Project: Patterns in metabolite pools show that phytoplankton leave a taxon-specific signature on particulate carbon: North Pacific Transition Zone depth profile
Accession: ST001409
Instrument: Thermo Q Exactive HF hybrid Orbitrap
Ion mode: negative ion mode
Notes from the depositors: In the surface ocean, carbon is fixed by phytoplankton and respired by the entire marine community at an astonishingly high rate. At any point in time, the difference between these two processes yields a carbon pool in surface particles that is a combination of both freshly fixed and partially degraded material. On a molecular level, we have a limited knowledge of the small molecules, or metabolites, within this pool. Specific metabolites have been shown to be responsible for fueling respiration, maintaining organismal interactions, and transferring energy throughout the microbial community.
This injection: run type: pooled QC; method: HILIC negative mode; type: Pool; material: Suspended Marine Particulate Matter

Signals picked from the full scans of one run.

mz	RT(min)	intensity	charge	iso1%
116.906	20.10	1.3e5	-	-
213.074	20.10	1.1e5	-	-
227.501	20.13	2.2e5	-	-
194.868	20.16	1.1e5	-	-
83.993	20.16	1.0e5	-	-
187.062	20.19	1.0e5	-	-
216.089	20.19	1.0e5	-	-
103.988	20.21	1.3e5	-	-
61.004	20.24	1.8e5	-	-
149.046	20.24	1.2e5	-	-
135.056	20.24	8.3e4	-	-
117.018	20.25	1.2e5	-	-
172.976	20.25	1.2e5	-	-
310.898	20.25	1.1e5	-	-
80.916	20.30	1.6e5	-	-
212.835	20.31	1.6e5	-	-
117.040	20.33	1.2e5	-	-
157.051	20.34	2.9e5	-	-
111.019	20.34	1.9e5	-	-
177.078	20.34	1.8e5	-	-
138.066	20.34	1.7e5	-	-
186.078	20.34	1.5e5	-	-
123.019	20.34	1.4e5	-	-
87.019	20.34	8.6e4	-	-
134.035	20.36	4.2e5	-	-
131.036	20.36	4.1e5	-	-
105.045	20.36	3.5e5	-	-
121.051	20.36	3.5e5	-	-
118.040	20.36	3.5e5	-	-
107.024	20.36	3.1e5	-	-
133.051	20.36	2.8e5	-	-
159.067	20.36	2.7e5	-	-
162.067	20.36	2.4e5	-	-
175.062	20.36	2.1e5	-	-
146.035	20.36	1.9e5	-	-
93.008	20.36	1.7e5	-	-
311.898	20.36	1.7e5	-	-
173.046	20.36	1.6e5	-	-
99.019	20.36	1.5e5	-	-
74.024	20.36	1.1e5	-	-
96.008	20.37	1.6e5	-	-
113.035	20.37	1.3e5	-	-
194.868	20.37	1.1e5	-	-
206.952	20.39	2.1e5	-	-
184.007	20.40	1.2e5	-	-
160.051	20.43	1.3e5	-	-
163.062	20.45	3.7e5	-	-
65.997	20.45	2.4e5	-	-
186.078	20.45	1.8e5	-	-
189.078	20.45	1.7e5	-	-
146.072	20.45	1.6e5	-	-
149.046	20.46	1.4e5	-	-
112.985	20.46	1.3e5	-	-
61.027	20.48	3.8e5	-	-
125.035	20.54	2.8e5	-	-
74.024	20.54	2.3e5	-	-
111.055	20.54	2.0e5	-	-
100.039	20.54	8.7e4	-	-
60.974	20.57	1.9e5	-	-
60.957	20.62	2.8e5	-	-
78.918	20.63	1.1e5	-	-
104.985	20.66	1.3e5	-	-
348.870	20.66	1.2e5	-	-
310.898	20.68	1.2e5	-	-
149.046	20.69	2.2e5	-	-
137.035	20.69	1.8e5	-	-
90.009	20.69	1.7e5	-	-
187.062	20.69	1.4e5	-	-
194.868	20.71	1.1e5	-	-
61.027	20.74	3.5e5	-	-
226.054	20.74	1.3e5	-	-
118.903	20.74	9.4e4	-	-
61.009	20.75	1.8e5	-	-
117.018	20.75	1.1e5	-	-
125.035	20.77	2.8e5	-	-
121.040	20.77	2.4e5	-	-
147.067	20.77	1.9e5	-	-
100.039	20.77	1.4e5	-	-
212.835	20.77	1.4e5	-	-
123.019	20.77	9.0e4	-	-
311.399	20.78	1.1e5	-	-
87.019	20.78	9.4e4	-	-
171.138	20.78	9.2e4	-	-
283.265	20.81	1.5e5	-	-
116.906	20.83	1.2e5	-	-
78.918	20.83	1.1e5	-	-
138.066	20.86	1.2e5	-	-
160.979	20.89	2.1e5	-	-
103.988	20.89	1.6e5	-	-
125.899	20.90	2.7e5	-	-
311.898	20.90	1.6e5	-	-
184.007	20.90	9.1e4	-	-
60.974	20.93	2.3e5	-	-
227.504	20.96	2.2e5	-	-
104.985	20.96	1.3e5	-	-
310.898	20.98	9.6e4	-	-
346.872	21.00	1.4e5	-	-
118.903	21.01	9.4e4	-	-
146.035	21.01	9.3e4	-	-
61.005	21.03	1.8e5	-	-
